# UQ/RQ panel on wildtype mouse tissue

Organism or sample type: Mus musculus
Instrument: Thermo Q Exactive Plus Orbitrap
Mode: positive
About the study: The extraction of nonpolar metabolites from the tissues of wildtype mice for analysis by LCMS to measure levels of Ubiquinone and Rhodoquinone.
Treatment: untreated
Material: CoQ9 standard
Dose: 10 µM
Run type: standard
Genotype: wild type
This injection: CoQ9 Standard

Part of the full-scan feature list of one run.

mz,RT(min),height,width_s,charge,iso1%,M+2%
606.4,9.12,8.7e3,6,-,-,-
970.7,9.12,7.9e3,4,-,-,-
780.6,9.12,8.3e3,2,-,-,-
798.6,9.12,8.1e3,4,-,-,-
667.6,9.12,7.5e3,3,-,-,-
638.6,9.13,1.6e4,1,-,-,-
696.6,9.13,1.6e4,1,-,-,-
640.6,9.13,1.4e4,10,-,-,-
646.8,9.13,1.3e4,2,-,-,-
698.8,9.13,1.2e4,2,-,-,-
657.5,9.13,1.2e4,2,-,-,-
704.5,9.13,1.1e4,9,-,-,-
682.8,9.13,8.9e3,2,-,-,-
857.6,9.13,1.4e4,1,-,-,-
629.5,9.13,1.4e4,9,-,-,-
859.7,9.13,1.1e4,3,1,69,-
656.5,9.13,9.3e3,3,-,-,-
770.6,9.13,8.0e3,10,-,-,-
714.5,9.13,7.9e3,6,-,-,-
804.6,9.13,7.6e3,2,-,-,-
899.7,9.14,1.8e4,16,-,-,-
626.4,9.14,1.6e4,7,-,-,-
773.6,9.14,1.6e4,3,-,-,-
943.7,9.14,1.4e4,1,-,-,-
864.7,9.14,1.1e4,14,-,-,-
719.5,9.14,9.2e3,3,-,-,-
830.6,9.14,7.8e3,4,-,-,-
697.7,9.14,9.7e3,3,-,-,-
800.6,9.14,9.1e3,5,-,-,-
784.6,9.14,7.9e3,4,-,-,-
807.6,9.14,7.2e3,2,-,-,-
858.7,9.14,1.4e4,10,-,-,-
688.6,9.14,1.3e4,1,-,-,-
662.7,9.14,1.2e4,3,-,-,-
694.5,9.14,8.0e3,4,-,-,-
641.6,9.14,7.5e3,2,-,-,-
613.6,9.15,1.2e4,1,-,-,-
930.7,9.15,9.9e3,3,-,-,-
845.6,9.15,1.0e4,9,-,-,-
791.6,9.15,9.5e3,2,-,-,-
817.5,9.15,9.2e3,7,-,-,-
744.6,9.15,9.1e3,3,-,-,-
964.7,9.15,8.1e3,4,-,-,-
638.6,9.15,1.7e4,2,-,-,-
646.8,9.15,1.4e4,2,-,-,-
836.6,9.15,9.4e3,7,-,-,-
730.7,9.15,8.6e3,3,-,-,-
743.5,9.15,7.3e3,1,-,-,-
882.7,9.15,2.8e4,198,-,-,-
604.5,9.15,2.6e4,7,-,-,-
890.7,9.15,1.7e4,5,-,-,-
774.6,9.15,1.4e4,4,-,-,-
730.6,9.15,1.2e4,7,-,-,-
714.7,9.15,1.2e4,4,-,-,-
782.7,9.15,1.1e4,3,-,-,-
601.5,9.15,9.3e3,2,-,-,-
850.7,9.15,8.9e3,11,-,-,-
957.7,9.15,8.2e3,9,-,-,-
853.7,9.15,7.9e3,1,-,-,-
611.5,9.15,7.6e3,5,-,-,-
610.6,9.16,1.6e4,2,1,43,-
632.6,9.16,1.2e4,8,-,-,-
763.5,9.16,8.0e3,18,-,-,-
696.6,9.16,2.0e4,1,-,-,-
773.6,9.16,1.3e4,2,-,-,-
817.5,9.16,1.0e4,14,-,-,-
946.7,9.16,9.7e3,22,-,-,-
962.7,9.16,8.0e3,2,-,-,-
772.6,9.16,7.7e3,4,-,-,-
776.6,9.16,1.3e4,11,-,-,-
645.5,9.16,1.1e4,6,-,-,-
877.7,9.16,8.6e3,11,-,-,-
771.6,9.16,8.2e3,2,-,-,-
820.6,9.16,7.8e3,3,-,-,-
760.9,9.16,7.4e3,14,-,-,-
857.7,9.17,1.3e4,2,-,-,-
816.6,9.17,9.4e3,8,-,-,-
744.6,9.17,9.3e3,3,-,-,-
692.5,9.17,8.6e3,24,-,-,-
975.8,9.17,7.1e3,2,-,-,-
612.6,9.17,2.9e4,1,-,-,-
758.6,9.17,7.8e3,4,-,-,-
771.6,9.18,9.0e3,2,-,-,-
656.5,9.18,8.7e3,2,-,-,-
706.5,9.18,8.4e3,9,-,-,-
779.6,9.18,8.3e3,4,-,-,-
682.8,9.18,8.2e3,1,-,-,-
684.4,9.18,9.1e3,5,-,-,-
657.5,9.18,9.0e3,1,-,-,-
719.5,9.18,8.6e3,7,-,-,-
668.6,9.18,2.4e4,2,-,-,-
696.6,9.18,1.8e4,1,1,51,-
610.6,9.18,1.5e4,2,-,-,-
955.7,9.18,8.2e3,1,-,-,-
828.6,9.18,7.5e3,3,-,-,-
600.5,9.19,1.5e4,1,-,-,-
840.7,9.19,7.4e3,1,-,-,-
687.6,9.19,7.0e3,3,-,-,-
857.7,9.19,1.6e4,2,-,-,-
657.5,9.19,1.0e4,1,-,-,-
703.5,9.19,7.2e3,2,-,-,-
638.6,9.19,1.7e4,1,-,-,-
697.6,9.19,9.4e3,2,-,-,-
854.6,9.19,8.1e3,4,-,-,-
612.6,9.20,2.9e4,1,1,41,-
773.6,9.20,1.3e4,2,-,-,-
700.5,9.20,8.8e3,3,-,-,-
628.5,9.20,2.3e4,1,-,-,-
646.8,9.20,1.3e4,2,-,-,-
782.7,9.20,8.6e3,1,-,-,-
611.4,9.20,8.7e3,3,-,-,-
662.7,9.21,1.0e4,2,-,-,-
800.6,9.21,7.9e3,1,-,-,-
771.5,9.21,7.3e3,4,-,-,-
605.5,9.21,1.4e4,2,-,-,-
696.6,9.22,1.7e4,1,1,45,-
783.6,9.22,1.4e4,23,-,-,-
657.5,9.22,1.1e4,2,-,-,-
682.8,9.22,1.1e4,2,-,-,-
798.7,9.22,8.2e3,1,-,-,-
610.6,9.22,1.2e4,3,-,-,-
860.7,9.22,7.1e3,1,-,-,-
641.6,9.22,7.1e3,2,-,-,-
964.7,9.22,7.3e3,3,-,-,-
628.5,9.23,2.1e4,2,-,-,-
604.6,9.23,1.6e4,1,-,-,-
730.6,9.23,1.1e4,6,-,-,-
787.6,9.23,1.5e4,9,-,-,-
773.6,9.23,1.2e4,3,-,-,-
960.7,9.23,7.0e3,1,-,-,-
668.6,9.23,2.3e4,5,-,-,-
696.6,9.23,1.9e4,1,-,-,-
788.9,9.23,1.3e4,45,-,-,-
684.4,9.23,7.2e3,4,-,-,-
943.7,9.23,1.7e4,6,-,-,-
841.7,9.23,1.4e4,3,-,-,-
661.5,9.23,1.1e4,2,-,-,-
957.7,9.23,8.5e3,2,-,-,-
675.5,9.23,7.4e3,1,1,58,-
781.6,9.24,9.8e3,2,-,-,-
612.6,9.24,3.1e4,2,1,37,-
646.8,9.24,1.3e4,2,-,-,-
698.8,9.24,1.0e4,3,-,-,-
682.8,9.24,8.8e3,2,-,-,-
779.5,9.24,8.2e3,7,-,-,-
770.6,9.24,7.5e3,7,-,-,-
840.7,9.24,1.0e4,9,-,-,-
780.6,9.24,9.3e3,6,-,-,-
662.6,9.24,7.5e3,3,-,-,-
848.6,9.24,7.0e3,1,-,-,-
846.6,9.24,7.7e3,2,-,-,-
704.4,9.25,9.1e3,11,-,-,-
628.5,9.25,2.2e4,2,-,-,-
604.6,9.25,1.8e4,1,-,-,-
611.3,9.25,8.1e3,4,-,-,-
698.8,9.25,1.3e4,1,-,-,-
601.5,9.25,9.5e3,2,-,-,-
644.5,9.26,2.2e4,17,-,-,-
714.7,9.26,1.3e4,7,-,-,-
662.7,9.26,9.7e3,4,-,-,-
784.6,9.26,9.3e3,2,-,-,-
771.6,9.26,9.2e3,1,-,-,-
834.7,9.26,7.5e3,5,-,-,-
831.6,9.26,7.4e3,3,-,-,-
661.5,9.26,9.6e3,1,-,-,-
610.6,9.26,1.8e4,2,-,-,-
600.6,9.26,1.2e4,2,-,-,-
613.6,9.26,1.5e4,2,-,-,-
888.7,9.26,9.8e3,8,-,-,-
657.5,9.26,9.5e3,2,-,-,-
641.6,9.26,7.2e3,2,-,-,-
638.6,9.27,1.6e4,2,-,-,-
857.7,9.27,1.7e4,2,-,-,-
646.8,9.27,1.5e4,1,-,-,-
697.6,9.27,9.0e3,3,-,-,-
700.5,9.27,8.0e3,3,-,-,-
807.6,9.27,7.6e3,2,-,-,-
774.6,9.27,1.3e4,5,-,-,-
682.8,9.27,1.0e4,3,-,-,-
959.7,9.27,8.1e3,17,-,-,-
656.5,9.28,8.5e3,1,-,-,-
628.5,9.28,2.3e4,2,-,-,-
613.6,9.28,1.3e4,1,-,-,-
696.6,9.28,1.8e4,2,-,-,-
858.7,9.28,1.3e4,15,-,-,-
888.7,9.28,9.6e3,3,-,-,-
975.7,9.28,7.5e3,2,-,-,-
638.6,9.28,1.5e4,1,-,-,-
657.5,9.28,1.1e4,2,-,-,-
656.5,9.28,9.4e3,1,-,-,-
781.6,9.28,8.7e3,1,-,-,-
804.6,9.28,7.4e3,1,-,-,-
684.4,9.29,8.1e3,3,1,64,-
852.7,9.29,7.5e3,2,-,-,-
668.6,9.29,2.4e4,1,-,-,-
968.7,9.29,7.9e3,3,-,-,-
724.5,9.29,7.8e3,4,-,-,-
798.7,9.29,7.4e3,2,-,-,-
714.7,9.29,1.0e4,3,-,-,-
687.6,9.29,8.8e3,4,-,-,-
791.6,9.29,8.7e3,9,-,-,-
700.6,9.29,7.7e3,5,-,-,-
730.6,9.30,1.1e4,3,-,-,-
646.8,9.30,1.5e4,2,-,-,-
857.7,9.30,1.4e4,2,-,-,-
682.8,9.30,1.1e4,1,-,-,-
800.6,9.30,1.1e4,5,-,-,-
832.6,9.30,9.9e3,3,-,-,-
782.7,9.30,9.8e3,1,-,-,-
962.7,9.30,7.6e3,1,-,-,-
860.7,9.30,7.3e3,2,-,-,-
787.6,9.30,1.4e4,7,-,-,-
771.6,9.30,1.0e4,2,-,-,-
656.5,9.30,9.4e3,1,-,-,-
850.7,9.30,7.8e3,2,-,-,-
971.7,9.30,7.6e3,4,-,-,-
957.7,9.30,7.3e3,1,-,-,-
668.6,9.30,2.4e4,1,-,-,-
643.5,9.30,8.7e3,5,-,-,-
826.6,9.30,7.0e3,3,-,-,-
840.7,9.31,1.2e4,7,-,-,-
616.7,9.31,1.6e4,1,-,-,-
843.7,9.31,9.5e3,10,-,-,-
812.6,9.31,8.9e3,10,-,-,-
700.5,9.31,8.1e3,2,-,-,-
696.6,9.31,1.8e4,1,-,-,-
613.6,9.31,1.1e4,1,-,-,-
877.7,9.31,1.1e4,3,-,-,-
807.6,9.31,8.1e3,2,-,-,-
662.7,9.32,7.6e3,1,-,-,-
771.6,9.32,7.2e3,1,-,-,-
610.6,9.32,1.4e4,5,-,-,-
659.5,9.32,1.2e4,6,-,-,-
859.7,9.32,1.2e4,4,-,-,-
717.6,9.32,1.0e4,17,-,-,-
601.5,9.32,9.8e3,7,-,-,-
813.6,9.32,1.9e4,9,-,-,-
857.7,9.32,1.7e4,1,-,-,-
698.8,9.32,1.3e4,1,-,-,-
803.6,9.32,1.2e4,9,-,-,-
962.7,9.32,1.0e4,1,-,-,-
771.6,9.32,9.3e3,3,-,-,-
875.7,9.32,8.3e3,2,-,-,-
684.5,9.32,8.0e3,3,-,-,-
794.6,9.32,7.8e3,1,-,-,-
828.6,9.32,7.1e3,3,-,-,-
782.7,9.32,7.1e3,1,-,-,-
745.6,9.32,7.0e3,14,-,-,-
644.5,9.32,2.2e4,1,-,-,-
668.6,9.33,2.2e4,1,-,-,-
656.5,9.33,8.6e3,1,-,-,-
744.6,9.33,1.1e4,3,-,-,-
605.4,9.33,2.1e4,3,1,44,-
682.8,9.33,1.1e4,1,-,-,-
657.5,9.33,1.0e4,1,-,-,-
638.6,9.33,1.7e4,3,1,37,-
684.4,9.33,9.7e3,3,-,-,-
714.5,9.33,7.7e3,9,-,-,-
645.5,9.34,1.2e4,2,-,-,-
790.6,9.34,8.7e3,4,-,-,-
914.7,9.34,2.8e4,195,-,-,-
613.6,9.34,1.7e4,1,-,-,-
604.6,9.34,1.6e4,1,-,-,-
773.6,9.34,1.3e4,3,-,-,-
662.7,9.34,8.7e3,1,-,-,-
782.7,9.34,8.4e3,1,-,-,-
970.7,9.34,8.1e3,1,-,-,-
932.7,9.34,1.8e4,19,-,-,-
696.6,9.34,1.6e4,1,1,61,-
943.7,9.34,1.5e4,3,-,-,-
857.7,9.34,1.4e4,2,-,-,-
646.8,9.34,1.4e4,1,-,-,-
774.6,9.34,1.3e4,3,-,-,-
759.6,9.34,1.1e4,3,-,-,-
682.8,9.34,9.7e3,1,-,-,-
656.5,9.34,9.2e3,1,-,-,-
730.7,9.34,7.8e3,1,-,-,-
853.7,9.34,7.5e3,1,-,-,-
807.5,9.34,7.3e3,2,-,-,-
657.5,9.34,1.3e4,1,-,-,-
738.5,9.34,9.1e3,14,-,-,-
648.8,9.34,8.5e3,19,-,-,-
661.5,9.35,1.1e4,3,1,53,-
643.5,9.35,1.1e4,3,-,-,-
611.4,9.35,9.4e3,2,-,-,-
719.5,9.35,8.3e3,8,-,-,-
605.5,9.35,1.2e4,2,-,-,-
730.6,9.35,1.1e4,6,-,-,-
772.6,9.35,7.7e3,12,-,-,-
688.5,9.36,1.9e4,12,-,-,-
638.6,9.36,1.7e4,1,-,-,-
752.5,9.36,1.9e4,36,-,-,-
610.6,9.36,1.5e4,1,-,-,-
614.8,9.36,1.5e4,11,-,-,-
659.5,9.36,1.1e4,5,-,-,-
821.6,9.36,9.5e3,16,-,-,-
744.6,9.36,9.1e3,2,-,-,-
696.7,9.36,1.6e4,1,1,48,-
836.6,9.36,1.1e4,2,-,-,-
829.6,9.36,1.1e4,1,-,-,-
704.5,9.36,9.6e3,14,-,-,-
888.7,9.36,9.4e3,1,-,-,-
854.6,9.36,8.8e3,9,-,-,-
818.6,9.36,7.8e3,2,-,-,-
831.6,9.36,7.4e3,4,-,-,-
812.6,9.36,7.4e3,2,-,-,-
857.7,9.36,1.5e4,2,-,-,-
662.7,9.36,1.0e4,3,-,-,-
820.6,9.36,9.5e3,3,-,-,-
815.6,9.36,9.3e3,5,-,-,-
834.7,9.36,7.1e3,2,-,-,-
757.6,9.37,1.2e4,3,-,-,-
731.5,9.37,8.6e3,4,-,-,-
975.8,9.37,7.8e3,5,-,-,-
646.8,9.37,1.3e4,2,1,27,-
698.8,9.37,1.2e4,4,-,-,-
771.6,9.37,9.2e3,1,-,-,-
714.7,9.37,1.2e4,4,-,-,-
682.8,9.37,1.1e4,2,-,-,-
957.7,9.37,1.0e4,17,-,-,-
817.5,9.37,9.9e3,5,-,-,-
850.7,9.37,8.7e3,3,-,-,-
743.4,9.37,7.6e3,5,-,-,-
763.5,9.38,8.1e3,1,-,-,-
644.5,9.38,2.6e4,16,1,48,-
773.6,9.38,1.1e4,1,-,-,-
703.5,9.38,7.0e3,2,-,-,-
613.6,9.38,1.4e4,1,-,-,-
830.6,9.38,1.0e4,5,-,-,-
777.6,9.38,8.6e3,3,-,-,-
649.4,9.38,2.3e4,21,-,-,-
604.6,9.38,2.1e4,1,-,-,-
657.5,9.38,1.3e4,3,-,-,-
904.7,9.38,1.2e4,7,-,-,-
730.6,9.38,1.1e4,4,-,-,-
961.7,9.38,1.1e4,9,-,-,-
611.4,9.38,8.0e3,3,-,-,-
641.6,9.39,9.1e3,2,-,-,-
700.5,9.39,7.2e3,2,-,-,-
696.6,9.39,1.7e4,1,-,-,-
646.8,9.39,1.1e4,1,-,-,-
942.7,9.39,1.1e4,17,-,-,-
638.6,9.39,1.5e4,2,-,-,-
632.6,9.39,1.0e4,3,-,-,-
771.6,9.39,8.3e3,2,-,-,-
614.8,9.40,1.3e4,1,1,25,-
648.8,9.40,7.5e3,3,-,-,-
628.5,9.40,2.3e4,2,-,-,-
643.5,9.40,7.4e3,4,-,-,-
835.6,9.40,1.2e4,2,-,-,-
661.5,9.41,1.1e4,4,-,-,-
794.6,9.41,7.9e3,7,-,-,-
668.6,9.41,2.5e4,1,-,-,-
619.4,9.41,1.8e4,13,-,-,-
610.6,9.41,1.7e4,3,-,-,-
638.6,9.41,1.6e4,1,-,-,-
688.5,9.41,1.6e4,1,-,-,-
697.6,9.41,8.4e3,2,-,-,-
763.5,9.41,8.4e3,6,1,72,-
646.8,9.41,1.3e4,2,-,-,-
656.5,9.41,1.1e4,1,-,-,-
698.8,9.41,1.1e4,1,-,-,-
797.6,9.41,9.9e3,3,1,79,-
607.4,9.41,9.6e3,2,-,-,-
771.6,9.41,8.7e3,3,-,-,-
956.7,9.41,7.7e3,1,-,-,-
779.6,9.41,7.4e3,3,-,-,-
944.7,9.42,1.1e4,10,-,-,-
800.6,9.42,8.6e3,22,-,-,-
904.7,9.42,8.5e3,1,-,-,-
684.4,9.42,7.5e3,2,-,-,-
854.6,9.42,7.5e3,4,-,-,-
668.6,9.42,2.1e4,1,-,-,-
632.6,9.42,1.4e4,3,-,-,-
611.4,9.42,1.1e4,2,-,-,-
716.7,9.42,8.7e3,4,-,-,-
773.6,9.42,1.2e4,2,-,-,-
659.5,9.42,1.2e4,6,-,-,-
656.5,9.42,8.3e3,2,-,-,-
820.6,9.42,7.3e3,2,-,-,-
730.6,9.43,1.2e4,3,-,-,-
781.6,9.43,8.9e3,15,-,-,-
698.8,9.43,8.4e3,1,-,-,-
784.6,9.43,8.1e3,12,-,-,-
700.5,9.43,7.7e3,2,-,-,-
687.6,9.43,7.1e3,3,-,-,-
787.6,9.43,1.4e4,5,-,-,-
611.5,9.43,8.4e3,8,-,-,-
962.7,9.43,7.4e3,3,-,-,-
831.6,9.43,7.3e3,2,-,-,-
613.6,9.43,1.3e4,1,-,-,-
791.6,9.43,8.9e3,5,-,-,-
975.8,9.43,8.8e3,7,-,-,-
656.5,9.44,1.0e4,2,-,-,-
604.6,9.44,1.6e4,1,-,-,-
600.6,9.44,1.5e4,1,-,-,-
714.7,9.44,1.2e4,3,-,-,-
682.8,9.44,9.6e3,3,-,-,-
645.5,9.44,1.1e4,4,-,-,-
758.6,9.44,7.6e3,12,-,-,-
